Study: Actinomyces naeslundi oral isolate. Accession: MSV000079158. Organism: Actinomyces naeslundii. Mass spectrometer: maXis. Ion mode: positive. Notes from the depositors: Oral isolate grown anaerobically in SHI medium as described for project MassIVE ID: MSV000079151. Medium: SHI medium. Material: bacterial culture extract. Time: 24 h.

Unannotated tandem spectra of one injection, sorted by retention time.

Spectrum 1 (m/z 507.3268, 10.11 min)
m/z | 507.328 | 141.059 | 400.334 | 328.852 | 449.101 | 420.190 | 487.159 | 264.952 | 340.896 | 451.999
Relative | 10000 | 1261 | 1124 | 1090 | 1005 | 988 | 988 | 954 | 954 | 954

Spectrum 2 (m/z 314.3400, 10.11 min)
m/z | 314.341 | 296.144 | 201.944 | 165.059 | 293.155 | 249.919 | 285.939 | 207.044 | 97.989 | 312.200
Relative | 10000 | 1177 | 1059 | 992 | 908 | 891 | 874 | 857 | 840 | 823

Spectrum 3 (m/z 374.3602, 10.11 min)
m/z | 374.364 | 326.342 | 256.966 | 255.949 | 356.350 | 312.319 | 232.915 | 169.100 | 279.114 | 372.253
Relative | 10000 | 1881 | 1309 | 1288 | 1268 | 1248 | 1227 | 1207 | 1145 | 1125

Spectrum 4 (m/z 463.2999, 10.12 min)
m/z | 463.302 | 127.034 | 256.118 | 199.095 | 111.041 | 276.928 | 428.290 | 157.053 | 208.051 | 358.965
Relative | 10000 | 1685 | 1379 | 1309 | 1147 | 1075 | 1075 | 1022 | 1022 | 1022

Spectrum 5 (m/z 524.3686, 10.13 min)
m/z | 184.073 | 524.372 | 125.000 | 522.593 | 104.106 | 506.360 | 185.077 | 104.128 | 166.059 | 314.864
Relative | 10000 | 8823 | 1730 | 1366 | 1261 | 1056 | 862 | 540 | 487 | 440

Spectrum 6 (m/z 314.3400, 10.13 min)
m/z | 314.341 | 280.070 | 213.843 | 283.169 | 215.950 | 275.925 | 232.899 | 292.192 | 231.910 | 160.925
Relative | 10000 | 684 | 662 | 651 | 640 | 640 | 629 | 629 | 617 | 595

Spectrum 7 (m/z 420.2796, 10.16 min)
m/z | 420.280 | 330.117 | 327.227 | 247.957 | 313.206 | 286.292 | 234.957 | 352.188 | 401.298 | 139.851
Relative | 10000 | 3272 | 2511 | 2421 | 2332 | 2242 | 2196 | 2152 | 2152 | 2063

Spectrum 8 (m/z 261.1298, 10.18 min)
m/z | 261.132 | 259.282 | 174.992 | 113.021 | 236.081 | 256.010 | 174.903 | 138.944 | 250.121 | 180.947
Relative | 10000 | 2598 | 2245 | 1393 | 1351 | 1351 | 1268 | 1248 | 1227 | 1164

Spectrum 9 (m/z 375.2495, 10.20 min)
m/z | 375.249 | 346.178 | 219.037 | 116.933 | 299.893 | 340.260 | 276.951 | 326.345 | 327.345 | 313.150
Relative | 10000 | 1147 | 1116 | 992 | 977 | 961 | 945 | 930 | 930 | 915

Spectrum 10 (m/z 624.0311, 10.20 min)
m/z | 622.030 | 540.007 | 558.013 | 413.977 | 477.988 | 351.954 | 393.969 | 455.985 | 331.955 | 624.029
Relative | 10000 | 1323 | 689 | 510 | 446 | 425 | 406 | 366 | 352 | 280

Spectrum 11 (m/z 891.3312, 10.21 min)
m/z | 622.027 | 270.316 | 271.318 | 623.028 | 454.224 | 624.027 | 845.828 | 328.885 | 537.867 | 135.001
Relative | 10000 | 6431 | 2375 | 1837 | 1093 | 919 | 919 | 904 | 875 | 860

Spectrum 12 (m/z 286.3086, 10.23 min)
m/z | 286.311 | 272.964 | 161.142 | 284.326 | 269.222 | 174.976 | 262.141 | 227.186 | 160.943 | 107.965
Relative | 10000 | 958 | 892 | 853 | 775 | 761 | 748 | 735 | 709 | 670

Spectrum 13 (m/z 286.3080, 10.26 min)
m/z | 161.127 | 268.285 | 135.077 | 245.079 | 248.158 | 114.918 | 284.339 | 151.100 | 169.981 | 263.134
Relative | 10000 | 8789 | 7911 | 7801 | 6481 | 6263 | 6263 | 6154 | 6045 | 5936

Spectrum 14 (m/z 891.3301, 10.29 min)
m/z | 622.033 | 270.316 | 623.031 | 787.383 | 822.691 | 848.811 | 135.005 | 768.996 | 158.959 | 288.914
Relative | 10000 | 5049 | 2245 | 1068 | 991 | 975 | 883 | 836 | 820 | 820

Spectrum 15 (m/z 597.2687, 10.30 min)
m/z | 567.220 | 597.269 | 595.372 | 568.232 | 308.120 | 582.253 | 407.164 | 547.217 | 366.390 | 275.241
Relative | 10000 | 7598 | 5449 | 2231 | 1866 | 1545 | 1459 | 1459 | 1353 | 1309

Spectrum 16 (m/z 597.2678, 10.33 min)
m/z | 597.265 | 567.222 | 595.375 | 523.234 | 568.228 | 308.106 | 524.240 | 296.854 | 582.252 | 444.201
Relative | 10000 | 3384 | 2529 | 2415 | 2224 | 1635 | 1541 | 1464 | 1406 | 1293

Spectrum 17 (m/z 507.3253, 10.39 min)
m/z | 476.212 | 415.155 | 507.326 | 445.198 | 477.226 | 437.965 | 337.096 | 461.869 | 471.798 | 476.813
Relative | 10000 | 2169 | 2028 | 1807 | 1768 | 1707 | 1606 | 1385 | 1326 | 1305

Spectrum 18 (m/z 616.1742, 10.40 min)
m/z | 616.172 | 558.166 | 557.162 | 614.185 | 498.148 | 247.046 | 198.975 | 499.144 | 328.239 | 192.938
Relative | 10000 | 3701 | 3066 | 2637 | 1813 | 1196 | 1121 | 1103 | 1084 | 1028

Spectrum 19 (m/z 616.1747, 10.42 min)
m/z | 616.172 | 557.161 | 558.159 | 614.170 | 605.709 | 559.160 | 302.144 | 509.563 | 529.284 | 456.440
Relative | 10000 | 6001 | 2651 | 1188 | 942 | 884 | 840 | 826 | 812 | 768

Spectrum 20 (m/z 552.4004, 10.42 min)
m/z | 552.399 | 184.072 | 299.001 | 511.186 | 550.468 | 371.309 | 214.916 | 360.887 | 357.907 | 464.911
Relative | 10000 | 6548 | 2004 | 1740 | 1643 | 1498 | 1449 | 1449 | 1328 | 1328

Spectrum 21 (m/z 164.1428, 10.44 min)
m/z | 164.142 | 149.119 | 135.103 | 153.958 | 162.113 | 120.083 | 136.106 | 105.032 | 100.956 | 134.101
Relative | 10000 | 4207 | 3501 | 2118 | 2029 | 2000 | 1882 | 1705 | 1471 | 1059

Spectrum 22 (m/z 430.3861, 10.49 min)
m/z | 311.298 | 312.295 | 369.303 | 430.387 | 328.073 | 111.118 | 393.909 | 349.318 | 423.828 | 421.799
Relative | 10000 | 4949 | 2025 | 1984 | 1523 | 1420 | 1357 | 1315 | 1273 | 1252

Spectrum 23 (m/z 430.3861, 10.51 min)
m/z | 311.295 | 430.389 | 266.974 | 318.928 | 405.953 | 370.884 | 349.854 | 379.209 | 161.962 | 388.913
Relative | 10000 | 7529 | 1678 | 1655 | 1655 | 1538 | 1259 | 1212 | 1142 | 1142

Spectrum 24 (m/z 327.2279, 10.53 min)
m/z | 327.228 | 119.082 | 243.061 | 249.929 | 180.958 | 262.923 | 222.937 | 253.976 | 155.968 | 119.976
Relative | 10000 | 1453 | 898 | 887 | 876 | 776 | 721 | 654 | 643 | 610

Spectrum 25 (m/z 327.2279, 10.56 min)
m/z | 327.228 | 286.312 | 325.207 | 207.105 | 184.209 | 206.976 | 309.277 | 140.978 | 231.910 | 107.967
Relative | 10000 | 2048 | 1501 | 1379 | 1298 | 1278 | 1278 | 1257 | 1177 | 1096

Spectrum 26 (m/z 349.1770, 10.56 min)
m/z | 349.178 | 343.159 | 308.242 | 315.390 | 219.957 | 289.998 | 184.077 | 308.193 | 301.819 | 215.105
Relative | 10000 | 952 | 937 | 876 | 814 | 814 | 768 | 737 | 707 | 692

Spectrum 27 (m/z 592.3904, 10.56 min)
m/z | 439.351 | 592.394 | 441.356 | 440.356 | 158.082 | 296.902 | 308.293 | 518.919 | 516.758 | 414.879
Relative | 10000 | 3564 | 2177 | 2153 | 1962 | 1650 | 1627 | 1436 | 1411 | 1388

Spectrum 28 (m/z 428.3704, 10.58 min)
m/z | 428.371 | 362.439 | 426.356 | 411.674 | 184.944 | 305.130 | 426.837 | 311.292 | 353.215 | 228.841
Relative | 10000 | 1351 | 1351 | 1255 | 1235 | 1216 | 1216 | 1177 | 1100 | 1042

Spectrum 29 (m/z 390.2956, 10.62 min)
m/z | 390.295 | 134.924 | 222.913 | 324.202 | 100.970 | 301.933 | 337.403 | 292.923 | 343.222 | 295.911
Relative | 10000 | 1335 | 1335 | 1221 | 1202 | 1164 | 1145 | 1107 | 1107 | 1088

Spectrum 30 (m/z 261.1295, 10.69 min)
m/z | 261.131 | 231.117 | 172.024 | 244.120 | 243.073 | 203.140 | 140.001 | 180.987 | 203.057 | 221.116
Relative | 10000 | 1736 | 1213 | 1213 | 1171 | 1151 | 1004 | 941 | 941 | 858

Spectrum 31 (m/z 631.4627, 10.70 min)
m/z | 327.228 | 328.231 | 220.935 | 170.119 | 424.336 | 365.960 | 393.013 | 425.924 | 397.908 | 289.913
Relative | 10000 | 3455 | 1438 | 1353 | 1353 | 1309 | 1288 | 1245 | 1180 | 1137

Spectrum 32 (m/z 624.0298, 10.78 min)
m/z | 622.030 | 540.006 | 331.953 | 558.015 | 477.989 | 475.994 | 351.957 | 413.974 | 455.986 | 311.943
Relative | 10000 | 1022 | 798 | 699 | 670 | 564 | 548 | 475 | 369 | 367

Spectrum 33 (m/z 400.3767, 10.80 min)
m/z | 400.377 | 311.293 | 312.294 | 313.299 | 370.022 | 313.202 | 265.276 | 298.935 | 116.967 | 350.923
Relative | 10000 | 8921 | 5273 | 1674 | 1631 | 1526 | 1356 | 1356 | 1293 | 1271

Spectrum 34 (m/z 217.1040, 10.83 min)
m/z | 217.104 | 116.954 | 158.963 | 195.075 | 186.917 | 161.018 | 132.898 | 174.895 | 103.051 | 134.973
Relative | 10000 | 1300 | 1262 | 1166 | 975 | 937 | 918 | 880 | 861 | 822

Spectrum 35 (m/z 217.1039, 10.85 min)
m/z | 217.104 | 183.100 | 186.078 | 174.987 | 192.021 | 132.907 | 203.131 | 199.927 | 199.992 | 128.992
Relative | 10000 | 1360 | 1144 | 862 | 846 | 746 | 746 | 730 | 696 | 580

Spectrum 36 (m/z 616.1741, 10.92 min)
m/z | 616.176 | 557.158 | 558.169 | 539.835 | 546.612 | 614.350 | 310.212 | 492.131 | 559.172 | 428.759
Relative | 10000 | 2844 | 1974 | 1168 | 1118 | 1036 | 1020 | 954 | 938 | 888

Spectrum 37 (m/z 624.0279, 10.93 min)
m/z | 622.029 | 540.005 | 455.983 | 413.974 | 331.956 | 477.986 | 558.021 | 353.965 | 393.971 | 371.965
Relative | 10000 | 1500 | 879 | 858 | 598 | 471 | 471 | 434 | 425 | 388

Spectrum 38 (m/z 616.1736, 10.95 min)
m/z | 616.176 | 557.158 | 614.174 | 558.168 | 415.138 | 446.923 | 579.797 | 601.148 | 312.928 | 419.366
Relative | 10000 | 6768 | 1898 | 1238 | 1105 | 1072 | 1056 | 1056 | 1039 | 1039

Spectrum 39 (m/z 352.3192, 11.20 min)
m/z | 335.294 | 352.320 | 131.080 | 212.201 | 303.181 | 337.306 | 135.116 | 184.068 | 161.132 | 334.309
Relative | 10000 | 3784 | 1656 | 1149 | 1136 | 1100 | 1040 | 992 | 980 | 967

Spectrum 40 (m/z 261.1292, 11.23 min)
m/z | 261.130 | 222.181 | 210.065 | 156.976 | 131.000 | 259.297 | 203.139 | 225.091 | 223.181 | 219.150
Relative | 10000 | 1938 | 1389 | 1372 | 1218 | 1201 | 1166 | 1132 | 1046 | 1029

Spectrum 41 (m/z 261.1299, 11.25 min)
m/z | 261.129 | 217.142 | 249.983 | 165.082 | 216.084 | 167.108 | 137.141 | 203.140 | 211.941 | 136.078
Relative | 10000 | 1322 | 1245 | 1226 | 1207 | 1111 | 1092 | 1092 | 1016 | 996

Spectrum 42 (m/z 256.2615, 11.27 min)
m/z | 256.263 | 101.953 | 189.884 | 233.930 | 200.237 | 219.173 | 167.005 | 156.886 | 204.899 | 217.156
Relative | 10000 | 974 | 958 | 897 | 850 | 788 | 757 | 680 | 541 | 479

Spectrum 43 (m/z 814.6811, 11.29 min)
m/z | 184.072 | 458.948 | 768.858 | 185.069 | 756.859 | 265.276 | 729.827 | 425.223 | 505.948 | 731.295
Relative | 10000 | 1342 | 1191 | 1096 | 1096 | 1077 | 1039 | 1021 | 1021 | 1002

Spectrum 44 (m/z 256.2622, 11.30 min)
m/z | 256.262 | 220.146 | 172.168 | 215.923 | 240.263 | 137.059 | 158.984 | 142.970 | 107.086 | 144.136
Relative | 10000 | 708 | 670 | 640 | 640 | 621 | 611 | 602 | 543 | 543

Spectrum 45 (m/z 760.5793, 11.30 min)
m/z | 184.073 | 676.155 | 405.367 | 165.924 | 266.941 | 167.976 | 624.564 | 717.723 | 400.405 | 482.881
Relative | 10000 | 1505 | 1412 | 1250 | 1250 | 1227 | 1227 | 1204 | 1157 | 1157

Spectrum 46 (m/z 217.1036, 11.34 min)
m/z | 217.103 | 164.084 | 151.982 | 186.091 | 157.887 | 205.110 | 198.904
Relative | 10000 | 1099 | 1012 | 908 | 820 | 628 | 593

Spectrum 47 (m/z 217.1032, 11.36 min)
m/z | 217.104 | 196.121 | 151.056 | 152.060 | 119.082 | 147.022 | 189.130 | 181.993 | 100.984 | 207.136
Relative | 10000 | 1186 | 1054 | 1038 | 972 | 791 | 676 | 643 | 544 | 478

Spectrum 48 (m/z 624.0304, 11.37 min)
m/z | 622.029 | 540.004 | 475.997 | 393.968 | 413.977 | 455.988 | 477.991 | 415.974 | 624.027 | 351.960
Relative | 10000 | 1241 | 673 | 651 | 552 | 511 | 502 | 462 | 457 | 412

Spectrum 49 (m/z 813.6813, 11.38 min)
m/z | 184.073 | 813.690 | 358.871 | 208.000 | 104.112 | 738.152 | 808.782 | 444.222 | 507.095 | 264.269
Relative | 10000 | 2162 | 1621 | 1509 | 1396 | 1373 | 1373 | 1351 | 1329 | 1306

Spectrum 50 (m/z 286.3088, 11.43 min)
m/z | 286.309 | 188.819 | 105.073 | 225.951 | 224.217 | 107.051 | 113.063 | 249.250 | 270.245 | 114.916
Relative | 10000 | 1375 | 1338 | 1140 | 1085 | 1031 | 1013 | 995 | 922 | 904

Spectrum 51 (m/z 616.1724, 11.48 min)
m/z | 616.171 | 557.160 | 558.166 | 559.159 | 507.163 | 600.358 | 322.896 | 387.901 | 583.417 | 614.321
Relative | 10000 | 5225 | 1747 | 1254 | 1099 | 887 | 831 | 789 | 789 | 789

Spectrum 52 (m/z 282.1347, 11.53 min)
m/z | 252.126 | 241.121 | 222.112 | 264.126 | 243.117 | 215.106 | 214.098 | 282.134 | 231.120 | 250.128
Relative | 10000 | 7778 | 4805 | 3708 | 3604 | 3528 | 3303 | 3123 | 3079 | 2343

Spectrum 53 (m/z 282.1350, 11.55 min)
m/z | 252.126 | 222.114 | 241.122 | 282.135 | 215.106 | 243.119 | 264.125 | 242.129 | 214.098 | 207.091
Relative | 10000 | 5249 | 4775 | 3799 | 3230 | 2927 | 2842 | 2744 | 2096 | 1792

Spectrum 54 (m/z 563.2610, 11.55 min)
m/z | 563.264 | 504.250 | 505.258 | 490.225 | 503.239 | 489.229 | 284.916 | 431.212 | 535.216 | 517.419
Relative | 10000 | 1256 | 538 | 326 | 306 | 223 | 213 | 213 | 209 | 199

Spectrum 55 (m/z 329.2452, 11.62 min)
m/z | 329.247 | 121.099 | 171.117 | 311.241 | 215.182 | 135.116 | 219.136 | 283.200 | 124.122 | 286.311
Relative | 10000 | 2612 | 2324 | 1907 | 1763 | 1699 | 1682 | 1619 | 1443 | 1362

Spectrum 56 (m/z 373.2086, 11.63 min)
m/z | 373.209 | 128.060 | 365.244 | 247.932 | 357.903 | 371.190 | 319.991 | 311.961 | 243.937 | 355.085
Relative | 10000 | 1451 | 1392 | 1294 | 1177 | 1177 | 1118 | 1059 | 1020 | 1020

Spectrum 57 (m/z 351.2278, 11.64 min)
m/z | 351.227 | 184.076 | 309.221 | 117.066 | 319.123 | 197.039 | 147.083 | 101.949 | 293.070 | 105.063
Relative | 10000 | 4602 | 2544 | 1615 | 1350 | 1305 | 1283 | 1261 | 1239 | 1194

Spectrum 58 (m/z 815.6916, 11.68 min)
m/z | 184.072 | 813.681 | 542.131 | 667.115 | 716.794 | 411.755 | 184.097 | 614.820 | 270.989 | 597.786
Relative | 10000 | 1714 | 1195 | 1069 | 1022 | 975 | 959 | 896 | 881 | 881

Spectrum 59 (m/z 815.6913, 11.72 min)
m/z | 184.072 | 813.682 | 607.607 | 815.698 | 475.354 | 264.262 | 765.265 | 107.965 | 595.856 | 476.309
Relative | 10000 | 3320 | 1691 | 1526 | 1505 | 1361 | 1361 | 1320 | 1278 | 1237

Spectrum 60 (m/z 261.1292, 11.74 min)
m/z | 261.132 | 259.175 | 131.977 | 228.104 | 171.086 | 209.143 | 237.137 | 224.121 | 236.941 | 160.055
Relative | 10000 | 1046 | 935 | 919 | 887 | 808 | 745 | 713 | 713 | 666

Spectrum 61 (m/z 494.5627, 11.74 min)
m/z | 494.566 | 343.194 | 423.173 | 268.087 | 408.410 | 288.979 | 343.849 | 109.099 | 411.186 | 449.874
Relative | 10000 | 999 | 948 | 915 | 898 | 815 | 815 | 799 | 799 | 799

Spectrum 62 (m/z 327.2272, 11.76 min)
m/z | 327.230 | 286.308 | 238.912 | 291.182 | 168.067 | 201.187 | 145.101 | 286.275 | 232.105 | 171.123
Relative | 10000 | 3936 | 1689 | 1597 | 1459 | 1343 | 1273 | 1204 | 1088 | 1042

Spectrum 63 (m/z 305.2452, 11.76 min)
m/z | 305.247 | 221.152 | 107.089 | 121.102 | 119.084 | 269.221 | 147.118 | 287.236 | 93.074 | 235.162
Relative | 10000 | 2271 | 1519 | 1519 | 1455 | 1443 | 1431 | 1317 | 1255 | 1204

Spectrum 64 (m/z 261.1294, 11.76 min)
m/z | 261.131 | 209.195 | 222.196 | 259.295 | 217.151 | 243.891 | 143.995 | 238.079 | 210.963 | 229.028
Relative | 10000 | 1212 | 1119 | 1028 | 1013 | 936 | 920 | 798 | 767 | 767

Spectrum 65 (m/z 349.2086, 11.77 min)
m/z | 349.210 | 309.216 | 310.205 | 347.160 | 194.936 | 184.074 | 187.105 | 288.103 | 328.218 | 188.915
Relative | 10000 | 2773 | 1453 | 1302 | 1245 | 1207 | 1075 | 1019 | 1019 | 906

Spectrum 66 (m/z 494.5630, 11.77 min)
m/z | 494.561 | 440.397 | 451.327 | 226.964 | 451.200 | 484.773 | 290.880 | 288.922 | 438.082 | 415.252
Relative | 10000 | 1238 | 1190 | 1158 | 1031 | 952 | 936 | 905 | 857 | 841

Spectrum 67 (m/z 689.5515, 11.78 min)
m/z | 184.071 | 687.407 | 210.120 | 470.178 | 124.995 | 620.156 | 394.791 | 368.179 | 435.154 | 551.696
Relative | 10000 | 1940 | 1613 | 1589 | 1355 | 1309 | 1262 | 1168 | 1145 | 1145

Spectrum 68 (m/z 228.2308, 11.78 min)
m/z | 228.232 | 163.942 | 226.221 | 182.111 | 172.092 | 155.933 | 128.954 | 115.964 | 145.930 | 142.958
Relative | 10000 | 1779 | 872 | 663 | 593 | 576 | 523 | 506 | 506 | 479

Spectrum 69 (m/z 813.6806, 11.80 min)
m/z | 184.072 | 813.681 | 306.899 | 739.830 | 786.770 | 226.946 | 599.495 | 728.769 | 124.998 | 271.979
Relative | 10000 | 3364 | 1218 | 1164 | 1018 | 1000 | 982 | 964 | 927 | 927

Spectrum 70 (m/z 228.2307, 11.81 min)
m/z | 228.231 | 186.953 | 143.963 | 145.927 | 226.217 | 124.045 | 175.108 | 217.151 | 209.935 | 185.977
Relative | 10000 | 1664 | 1522 | 1508 | 1479 | 981 | 911 | 882 | 853 | 839

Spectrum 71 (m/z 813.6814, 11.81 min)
m/z | 184.073 | 332.962 | 810.583 | 346.912 | 254.916 | 417.957 | 528.854 | 412.305 | 602.037 | 493.828
Relative | 10000 | 1208 | 1021 | 1005 | 974 | 958 | 958 | 927 | 895 | 848

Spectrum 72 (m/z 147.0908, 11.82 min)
m/z | 135.103 | 134.094 | 106.003 | 147.092 | 131.962 | 109.107 | 118.070 | 123.964 | 136.108 | 120.083
Relative | 10000 | 5566 | 2178 | 2004 | 1561 | 1522 | 1292 | 1137 | 1041 | 925

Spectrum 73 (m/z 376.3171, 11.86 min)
m/z | 376.315 | 337.202 | 177.977 | 294.202 | 373.226 | 292.900 | 308.998 | 136.927 | 228.005 | 311.954
Relative | 10000 | 1523 | 1086 | 1005 | 1005 | 972 | 972 | 940 | 924 | 924

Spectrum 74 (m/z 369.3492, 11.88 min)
m/z | 369.350 | 147.117 | 109.099 | 135.116 | 149.129 | 161.131 | 189.166 | 259.241 | 119.086 | 103.051
Relative | 10000 | 2720 | 2172 | 1797 | 1735 | 1469 | 1406 | 1375 | 1219 | 1188

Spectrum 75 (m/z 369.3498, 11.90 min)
m/z | 369.350 | 147.116 | 161.132 | 175.152 | 133.102 | 119.084 | 105.071 | 247.245 | 259.239 | 189.163
Relative | 10000 | 2727 | 2455 | 1564 | 1511 | 1486 | 1331 | 1254 | 1163 | 1124

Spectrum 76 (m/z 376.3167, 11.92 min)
m/z | 376.319 | 121.062 | 250.121 | 340.029 | 104.112 | 337.133 | 293.940 | 239.241 | 283.283 | 299.118
Relative | 10000 | 2035 | 1170 | 1154 | 1089 | 1042 | 978 | 881 | 833 | 833

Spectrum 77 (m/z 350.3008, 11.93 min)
m/z | 350.304 | 180.971 | 271.920 | 323.894 | 307.247 | 235.843 | 331.300 | 262.247 | 309.216 | 264.262
Relative | 10000 | 1870 | 1775 | 1606 | 1415 | 1295 | 1271 | 1223 | 1199 | 1127

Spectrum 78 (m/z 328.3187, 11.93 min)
m/z | 328.321 | 311.288 | 310.311 | 112.121 | 251.041 | 324.088 | 213.163 | 227.903 | 230.243 | 184.896
Relative | 10000 | 3303 | 1860 | 1721 | 1395 | 1395 | 1349 | 1349 | 1302 | 1279

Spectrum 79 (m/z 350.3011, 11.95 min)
m/z | 350.303 | 309.225 | 261.912 | 282.874 | 348.140 | 199.140 | 336.789 | 303.176 | 327.194 | 223.990
Relative | 10000 | 1074 | 812 | 812 | 812 | 703 | 688 | 661 | 661 | 620

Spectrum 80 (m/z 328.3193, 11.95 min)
m/z | 328.319 | 311.296 | 286.307 | 267.267 | 179.113 | 312.295 | 131.084 | 105.075 | 160.121 | 135.075
Relative | 10000 | 3728 | 2615 | 2522 | 1921 | 1689 | 1505 | 1343 | 1343 | 1227

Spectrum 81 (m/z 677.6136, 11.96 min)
m/z | 350.301 | 351.301 | 535.509 | 424.173 | 366.928 | 107.086 | 499.327 | 627.503 | 527.921 | 184.077
Relative | 10000 | 3589 | 2534 | 1926 | 1847 | 1688 | 1556 | 1531 | 1504 | 1345

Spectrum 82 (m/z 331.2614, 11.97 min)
m/z | 331.263 | 119.085 | 133.100 | 161.133 | 95.083 | 105.070 | 221.151 | 173.130 | 159.118 | 223.168
Relative | 10000 | 1624 | 1602 | 1556 | 1478 | 1467 | 1411 | 1377 | 1310 | 1243

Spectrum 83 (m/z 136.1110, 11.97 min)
m/z | 136.111 | 121.087 | 134.100 | 122.087 | 122.117 | 106.062 | 115.960 | 120.078 | 123.065 | 101.947
Relative | 10000 | 3237 | 1416 | 784 | 645 | 632 | 632 | 620 | 556 | 544

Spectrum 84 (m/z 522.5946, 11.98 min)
m/z | 522.596 | 270.317 | 384.908 | 354.920 | 200.950 | 173.078 | 375.864 | 419.358 | 369.226 | 434.897
Relative | 10000 | 771 | 735 | 620 | 531 | 522 | 514 | 487 | 452 | 443

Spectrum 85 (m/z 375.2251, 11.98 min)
m/z | 375.226 | 373.274 | 287.236 | 326.209 | 141.082 | 158.967 | 335.140 | 304.921 | 369.205 | 295.084
Relative | 10000 | 1410 | 1078 | 962 | 812 | 796 | 779 | 746 | 746 | 730

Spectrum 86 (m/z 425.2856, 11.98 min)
m/z | 425.287 | 369.208 | 423.210 | 249.068 | 184.888 | 271.175 | 342.268 | 283.239 | 230.948 | 295.193
Relative | 10000 | 2028 | 1047 | 898 | 871 | 694 | 694 | 640 | 626 | 612

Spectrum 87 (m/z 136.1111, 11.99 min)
m/z | 136.112 | 121.088 | 120.078 | 106.064 | 134.094 | 88.016 | 122.082 | 133.088 | 110.936 | 115.053
Relative | 10000 | 3389 | 1442 | 927 | 899 | 562 | 515 | 487 | 468 | 440

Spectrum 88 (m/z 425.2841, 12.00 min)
m/z | 425.287 | 295.188 | 341.197 | 423.282 | 419.305 | 361.201 | 243.089 | 379.046 | 162.951 | 382.456
Relative | 10000 | 1109 | 1092 | 1092 | 1058 | 1041 | 1007 | 956 | 939 | 939

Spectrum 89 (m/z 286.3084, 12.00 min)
m/z | 286.312 | 198.913 | 255.147 | 204.882 | 284.285 | 268.305 | 117.068 | 115.964 | 135.116 | 247.171
Relative | 10000 | 1321 | 1321 | 1279 | 1237 | 1216 | 1195 | 1153 | 1153 | 1132

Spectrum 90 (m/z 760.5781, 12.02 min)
m/z | 184.072 | 760.581 | 708.511 | 107.971 | 146.982 | 695.613 | 318.164 | 494.948 | 574.500 | 455.982
Relative | 10000 | 3135 | 975 | 897 | 871 | 845 | 833 | 833 | 833 | 819

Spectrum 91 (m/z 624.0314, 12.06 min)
m/z | 622.027 | 540.006 | 477.988 | 393.969 | 455.988 | 373.964 | 391.987 | 558.014 | 333.945 | 475.993
Relative | 10000 | 1289 | 663 | 501 | 456 | 424 | 422 | 419 | 395 | 379

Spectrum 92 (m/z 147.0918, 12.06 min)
m/z | 135.103 | 121.970 | 124.012 | 128.949 | 147.088 | 103.953 | 134.093 | 123.961 | 123.930 | 136.104
Relative | 10000 | 3345 | 2219 | 2094 | 2000 | 1969 | 1937 | 1719 | 1531 | 1438

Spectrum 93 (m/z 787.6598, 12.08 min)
m/z | 184.072 | 787.667 | 150.980 | 784.579 | 104.102 | 125.000 | 185.080 | 154.042 | 591.941 | 270.968
Relative | 10000 | 2507 | 994 | 994 | 978 | 978 | 933 | 887 | 887 | 872

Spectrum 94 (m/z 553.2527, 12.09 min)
m/z | 553.254 | 550.638 | 551.625 | 338.929 | 405.191 | 156.988 | 366.867 | 299.359 | 337.198 | 551.317
Relative | 10000 | 1765 | 1649 | 889 | 799 | 760 | 734 | 696 | 683 | 670

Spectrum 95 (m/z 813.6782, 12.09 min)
m/z | 184.073 | 813.674 | 125.002 | 639.947 | 164.993 | 436.330 | 811.728 | 411.856 | 425.810 | 460.190
Relative | 10000 | 1829 | 1197 | 726 | 603 | 603 | 584 | 575 | 575 | 575

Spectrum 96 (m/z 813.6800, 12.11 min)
m/z | 184.073 | 813.687 | 104.106 | 125.003 | 810.614 | 811.667 | 323.168 | 354.140 | 185.077 | 236.978
Relative | 10000 | 1536 | 812 | 665 | 563 | 531 | 442 | 442 | 397 | 397

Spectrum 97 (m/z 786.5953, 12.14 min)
m/z | 184.074 | 786.593 | 166.060 | 135.003 | 569.839 | 705.341 | 359.241 | 722.956 | 701.762 | 186.086
Relative | 10000 | 2791 | 1569 | 1508 | 1283 | 1262 | 1242 | 1222 | 1202 | 1181

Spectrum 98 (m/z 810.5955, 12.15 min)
m/z | 184.072 | 125.002 | 185.075 | 810.591 | 522.595 | 523.604 | 175.954 | 807.578 | 808.586 | 142.934
Relative | 10000 | 2208 | 1247 | 1078 | 1026 | 909 | 753 | 753 | 753 | 714

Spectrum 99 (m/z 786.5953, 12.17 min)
m/z | 184.072 | 786.604 | 216.931 | 500.827 | 185.080 | 473.295 | 782.574 | 267.267 | 135.005 | 146.985
Relative | 10000 | 2825 | 1074 | 1061 | 1021 | 1021 | 902 | 836 | 796 | 756

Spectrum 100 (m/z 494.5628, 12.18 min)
m/z | 494.567 | 242.286 | 427.327 | 351.214 | 447.711 | 240.126 | 135.005 | 442.538 | 288.912 | 478.470
Relative | 10000 | 707 | 626 | 616 | 596 | 586 | 576 | 566 | 515 | 505
